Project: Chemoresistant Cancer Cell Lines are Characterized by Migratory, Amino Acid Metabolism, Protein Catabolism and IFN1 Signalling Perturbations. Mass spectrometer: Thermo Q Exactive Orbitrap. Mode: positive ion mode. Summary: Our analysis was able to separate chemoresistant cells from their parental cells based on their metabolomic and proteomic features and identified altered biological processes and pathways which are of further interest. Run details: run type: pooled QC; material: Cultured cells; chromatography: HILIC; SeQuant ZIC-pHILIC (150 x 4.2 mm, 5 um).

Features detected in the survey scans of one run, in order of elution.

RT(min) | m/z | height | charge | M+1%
15.07 | 551.0930 | 8.6e5 | - | -
15.07 | 471.8640 | 8.6e5 | - | -
15.07 | 369.9151 | 8.5e5 | - | -
15.07 | 464.9787 | 8.1e5 | - | -
15.08 | 331.9202 | 5.3e6 | - | -
15.08 | 445.8403 | 4.8e6 | - | -
15.08 | 251.9796 | 3.8e6 | - | -
15.08 | 505.7962 | 3.7e6 | - | -
15.08 | 503.7995 | 2.2e6 | - | -
15.08 | 391.8760 | 1.9e6 | - | -
15.08 | 520.9399 | 1.8e6 | - | -
15.08 | 310.1131 | 1.3e6 | - | -
15.08 | 621.7123 | 1.3e6 | - | -
15.10 | 170.0425 | 4.0e6 | - | -
15.10 | 449.8348 | 3.2e6 | - | -
15.10 | 563.7551 | 2.4e6 | - | -
15.10 | 339.0774 | 2.0e6 | - | -
15.10 | 311.9571 | 1.9e6 | - | -
15.10 | 565.7509 | 1.8e6 | - | -
15.10 | 522.9372 | 1.2e6 | - | -
15.10 | 685.8579 | 1.0e6 | - | -
15.10 | 743.8178 | 9.5e5 | - | -
15.10 | 638.8532 | 7.7e5 | - | -
15.11 | 387.8818 | 4.7e6 | - | -
15.11 | 440.9985 | 9.7e5 | - | -
15.13 | 333.9173 | 1.2e6 | - | -
15.13 | 623.7090 | 1.1e6 | - | -
15.13 | 567.7478 | 1.1e6 | - | -
15.14 | 116.0707 | 1.7e6 | - | -
15.14 | 147.1210 | 1.6e6 | - | -
15.14 | 630.0699 | 1.3e6 | - | -
15.16 | 192.1383 | 4.3e6 | - | -
15.16 | 147.0535 | 2.1e6 | - | -
15.16 | 228.0217 | 1.6e6 | - | -
15.16 | 130.0657 | 1.2e6 | - | -
15.16 | 285.9804 | 1.1e6 | - | -
15.16 | 184.0415 | 1.1e6 | - | -
15.16 | 130.0312 | 1.0e6 | - | -
15.17 | 144.0656 | 3.7e6 | - | -
15.17 | 191.9774 | 8.7e5 | - | -
15.17 | 134.0190 | 7.8e5 | - | -
15.19 | 206.0409 | 2.1e6 | - | -
15.19 | 652.0522 | 1.7e6 | - | -
15.20 | 244.2020 | 1.1e6 | - | -
15.20 | 464.3340 | 9.4e5 | - | -
15.20 | 409.8171 | 8.7e5 | - | -
15.22 | 398.3249 | 3.6e6 | 2 | 57
15.22 | 234.0250 | 3.2e6 | - | -
15.22 | 237.9963 | 1.4e6 | - | -
15.22 | 248.8648 | 9.5e5 | - | -
15.23 | 122.0812 | 3.3e6 | - | -
15.23 | 306.8232 | 2.5e6 | - | -
15.23 | 216.0143 | 1.4e6 | - | -
15.23 | 674.0339 | 1.3e6 | - | -
15.23 | 199.1281 | 9.7e5 | - | -
15.23 | 313.9659 | 9.6e5 | - | -
15.25 | 227.1139 | 2.8e6 | - | -
15.25 | 249.0538 | 1.2e6 | - | -
15.25 | 590.7525 | 1.1e6 | - | -
15.25 | 530.7502 | 1.1e6 | - | -
15.25 | 500.8598 | 1.0e6 | - | -
15.25 | 274.9102 | 1.0e6 | - | -
15.25 | 335.9474 | 9.6e5 | - | -
15.25 | 648.7111 | 7.6e5 | - | -
15.26 | 284.8631 | 5.1e6 | - | -
15.26 | 270.8944 | 3.1e6 | - | -
15.26 | 450.8095 | 2.0e6 | - | -
15.26 | 332.8944 | 1.8e6 | - | -
15.26 | 506.7713 | 1.5e6 | - | -
15.26 | 444.7702 | 1.3e6 | - | -
15.26 | 504.7262 | 1.2e6 | - | -
15.26 | 472.7908 | 1.0e6 | - | -
15.26 | 684.6412 | 9.3e5 | - | -
15.26 | 544.6972 | 8.6e5 | - | -
15.28 | 292.8762 | 4.3e6 | - | -
15.28 | 286.8600 | 3.3e6 | - | -
15.28 | 234.9177 | 2.9e6 | - | -
15.28 | 424.7850 | 2.6e6 | - | -
15.28 | 478.7027 | 2.0e6 | - | -
15.28 | 422.7410 | 1.9e6 | - | -
15.28 | 330.8499 | 1.8e6 | - | -
15.28 | 306.8708 | 1.8e6 | - | -
15.28 | 354.8763 | 1.7e6 | - | -
15.28 | 344.8184 | 1.7e6 | - | -
15.28 | 390.8531 | 1.6e6 | - | -
15.28 | 566.7265 | 1.6e6 | - | -
15.28 | 129.9570 | 1.5e6 | - | -
15.28 | 534.7919 | 1.1e6 | - | -
15.28 | 274.9359 | 1.1e6 | - | -
15.28 | 102.1279 | 1.0e6 | - | -
15.28 | 652.7059 | 1.0e6 | - | -
15.28 | 510.7655 | 9.7e5 | - | -
15.28 | 390.8276 | 9.5e5 | - | -
15.28 | 594.7476 | 8.6e5 | - | -
15.28 | 414.8321 | 8.5e5 | - | -
15.28 | 734.6902 | 8.1e5 | - | -
15.29 | 420.7434 | 3.0e6 | - | -
15.29 | 350.8346 | 2.8e6 | - | -
15.29 | 362.2411 | 2.6e6 | 2 | 45
15.29 | 352.8315 | 2.0e6 | - | -
